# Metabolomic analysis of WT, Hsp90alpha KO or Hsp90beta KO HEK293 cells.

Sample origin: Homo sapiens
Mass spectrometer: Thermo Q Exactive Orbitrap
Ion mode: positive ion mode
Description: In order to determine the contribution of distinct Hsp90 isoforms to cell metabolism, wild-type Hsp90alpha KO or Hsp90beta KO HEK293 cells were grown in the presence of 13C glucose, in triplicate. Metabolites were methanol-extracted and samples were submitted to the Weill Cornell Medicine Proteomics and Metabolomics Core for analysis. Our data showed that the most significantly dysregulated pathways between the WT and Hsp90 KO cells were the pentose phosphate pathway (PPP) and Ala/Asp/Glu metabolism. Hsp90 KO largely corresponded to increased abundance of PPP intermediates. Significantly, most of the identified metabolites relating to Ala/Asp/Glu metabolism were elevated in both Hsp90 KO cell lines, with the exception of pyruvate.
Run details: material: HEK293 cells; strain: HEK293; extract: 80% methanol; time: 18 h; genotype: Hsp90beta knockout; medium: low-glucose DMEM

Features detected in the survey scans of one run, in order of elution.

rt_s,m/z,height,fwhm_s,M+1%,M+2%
725,307.091,4.3e4,11,-,-
726,103.086,1.7e5,62,-,-
726,536.078,1.2e5,11,-,-
726,329.005,1.1e5,367,-,-
726,416.117,1.0e5,14,-,-
726,541.095,8.7e4,13,-,-
726,491.032,6.9e4,11,-,-
726,342.069,6.4e4,12,-,-
726,387.090,5.8e4,11,-,-
726,199.180,5.7e4,20,-,-
726,259.048,5.6e4,9,-,-
726,236.008,4.2e4,7,-,-
727,644.088,2.6e5,15,26,-
727,641.077,1.5e5,14,62,-
727,194.085,1.4e5,21,-,-
727,214.090,9.5e4,15,-,-
727,510.026,8.7e4,7,-,-
727,215.157,7.0e4,371,-,-
727,241.038,6.2e4,11,-,-
727,168.077,5.5e4,193,-,-
727,244.093,4.8e4,12,-,-
727,291.640,4.8e4,13,-,-
727,742.110,4.4e4,6,-,-
727,302.117,4.3e4,12,-,-
727,275.051,4.1e4,18,-,-
727,473.139,3.8e4,8,-,-
727,159.076,3.8e4,12,-,-
727,74.597,3.7e4,9,-,-
727,79.352,2.9e4,9,-,-
728,235.092,2.0e5,34,-,-
728,620.170,5.8e4,10,-,-
728,853.115,5.5e4,8,-,-
728,347.086,5.5e4,13,-,-
728,136.112,5.2e4,326,-,-
728,126.091,4.1e4,10,-,-
728,315.149,3.6e4,6,-,-
728,151.061,3.3e4,8,-,-
730,432.049,3.0e5,18,-,-
730,175.144,1.0e5,11,-,-
730,195.123,6.2e4,354,-,-
730,139.050,5.7e4,332,-,-
730,423.039,4.6e4,20,-,-
730,179.064,4.3e4,61,-,-
730,169.079,3.9e4,266,-,-
731,631.134,2.1e5,13,28,29
731,247.093,2.0e5,8,-,-
731,640.075,1.9e5,14,-,-
731,615.153,1.8e5,14,30,-
731,628.124,1.2e5,13,48,-
731,484.276,1.2e5,14,32,-
731,636.151,9.6e4,12,-,-
731,280.102,8.0e4,22,-,-
731,288.065,6.2e4,8,-,-
731,202.122,5.5e4,330,-,-
731,157.097,3.9e4,87,-,-
731,81.532,3.4e4,6,-,-
731,296.097,3.0e4,11,-,-
731,146.154,2.8e4,18,-,-
732,415.122,3.1e5,8,-,-
732,630.131,2.9e5,13,-,-
732,159.113,1.5e5,373,-,-
732,824.140,1.4e5,11,-,-
732,825.143,1.2e5,11,37,44
732,830.157,9.4e4,10,-,-
732,618.163,7.9e4,12,-,-
732,421.142,7.6e4,7,-,-
732,855.064,6.8e4,8,-,-
732,661.054,4.0e4,6,-,-
732,186.112,2.8e4,11,-,-
733,252.064,2.6e5,10,-,-
733,616.044,1.8e5,10,-,-
733,158.045,1.5e5,23,-,-
733,420.258,4.9e4,46,-,-
733,621.060,4.6e4,7,-,-
733,860.081,3.9e4,7,-,-
733,250.092,3.6e4,11,-,-
733,454.109,3.2e4,7,-,-
734,611.098,3.0e5,16,53,-
734,619.125,2.8e5,16,15,15
734,335.073,2.7e5,13,-,-
734,391.147,1.7e5,14,-,-
734,310.020,1.2e5,10,-,-
734,189.086,1.2e5,12,-,-
734,427.052,1.1e5,18,-,-
734,526.013,9.6e4,7,-,-
734,332.001,9.3e4,10,-,-
734,408.107,8.1e4,14,-,-
734,618.121,8.1e4,12,-,-
734,203.048,5.9e4,7,-,-
734,126.066,5.6e4,357,-,-
734,410.025,5.6e4,18,-,-
734,102.131,3.9e4,7,-,-
734,156.065,3.3e4,7,-,-
736,209.103,3.0e5,12,-,-
736,405.009,2.4e5,16,17,-
736,150.086,2.3e5,13,-,-
736,450.018,1.4e5,23,-,-
736,174.086,1.4e5,13,-,-
736,712.085,1.3e5,11,29,35
736,96.044,1.2e5,361,-,-
736,194.103,9.2e4,11,-,-
736,513.099,8.9e4,7,-,-
736,127.039,8.3e4,13,-,-
736,191.093,7.8e4,12,-,-
736,385.127,7.4e4,13,-,-
736,220.473,5.6e4,11,-,-
736,717.102,5.2e4,10,-,-
736,142.068,4.8e4,14,-,-
736,145.078,3.9e4,8,-,-
736,455.035,3.6e4,27,-,-
736,172.169,3.5e4,318,-,-
736,212.065,3.1e4,8,-,-
737,221.077,3.2e5,14,9,-
737,630.070,2.1e5,16,18,-
737,711.081,1.7e5,11,-,-
737,245.056,9.1e4,52,-,-
737,292.102,7.0e4,16,-,-
737,684.255,6.4e4,17,-,-
737,124.059,5.8e4,330,-,-
737,402.101,4.5e4,6,-,-
737,140.070,4.3e4,19,-,-
737,424.042,4.2e4,13,-,-
737,238.059,4.1e4,10,-,-
737,202.143,3.0e4,17,-,-
737,176.092,2.9e4,43,-,-
738,233.042,2.1e5,14,-,-
738,143.081,6.6e4,362,-,-
738,204.095,6.6e4,13,-,-
738,167.081,6.4e4,360,-,-
738,128.107,6.1e4,332,-,-
738,635.087,6.1e4,13,-,-
738,274.092,4.9e4,8,-,-
738,354.071,4.6e4,12,-,-
738,204.099,4.3e4,10,-,-
738,636.090,4.2e4,12,-,-
738,449.952,4.2e4,27,-,-
738,150.055,4.0e4,14,-,-
738,154.086,3.5e4,326,-,-
738,236.043,3.4e4,19,-,-
738,135.048,3.3e4,32,-,-
738,425.045,3.2e4,16,-,-
738,220.118,2.8e4,204,-,-
739,144.982,2.8e5,38,-,-
739,409.941,1.7e5,22,-,-
739,146.980,1.5e5,32,-,-
739,213.987,1.1e5,22,-,-
739,529.919,1.0e5,23,-,-
739,137.046,6.7e4,33,-,-
739,300.983,5.6e4,19,-,-
739,172.097,3.6e4,324,-,-
739,132.057,3.2e4,50,-,-
739,205.118,2.9e4,7,-,-
739,151.061,2.8e4,313,-,-
740,394.127,2.4e5,14,22,-
740,507.918,2.0e5,19,-,-
740,605.894,1.3e5,21,-,-
740,490.891,1.0e5,19,-,-
740,347.023,4.5e4,22,-,-
740,341.003,3.5e4,21,-,-
740,158.117,3.4e4,67,-,-
740,502.126,3.1e4,10,-,-
740,536.165,2.7e4,16,-,-
742,116.011,3.1e5,24,-,-
742,311.964,1.6e5,21,-,-
742,357.933,1.1e5,45,-,-
742,373.911,9.9e4,50,-,-
742,703.871,8.4e4,19,-,-
742,801.848,7.3e4,18,-,-
742,316.961,5.4e4,46,-,-
742,319.160,4.7e4,12,-,-
742,426.991,4.3e4,15,-,-
742,170.081,2.8e4,113,-,-
743,98.984,3.2e5,22,-,-
743,294.937,2.0e5,19,-,-
743,392.914,1.8e5,23,-,-
743,588.868,9.2e4,19,-,-
743,899.825,6.4e4,21,-,-
743,551.901,4.4e4,36,-,-
743,686.844,3.9e4,20,-,-
743,127.050,3.6e4,318,-,-
743,155.118,3.4e4,61,-,-
744,414.884,1.7e5,48,-,-
744,170.012,9.9e4,12,-,-
744,401.060,6.1e4,15,-,-
744,158.096,4.8e4,350,-,-
744,638.927,4.0e4,17,-,-
744,117.066,3.2e4,282,-,-
744,185.165,3.1e4,319,-,-
744,219.977,2.6e4,21,-,-
745,195.977,7.7e4,33,-,-
745,149.037,3.7e4,15,-,-
745,233.058,3.7e4,24,-,-
745,153.102,3.0e4,145,-,-
746,336.894,3.1e5,33,-,-
746,353.920,1.3e5,36,-,-
746,82.048,3.8e4,255,-,-
746,641.935,2.8e4,12,-,-
748,329.075,3.4e5,15,-,-
748,112.050,1.1e5,21,-,-
748,400.900,4.6e4,36,-,-
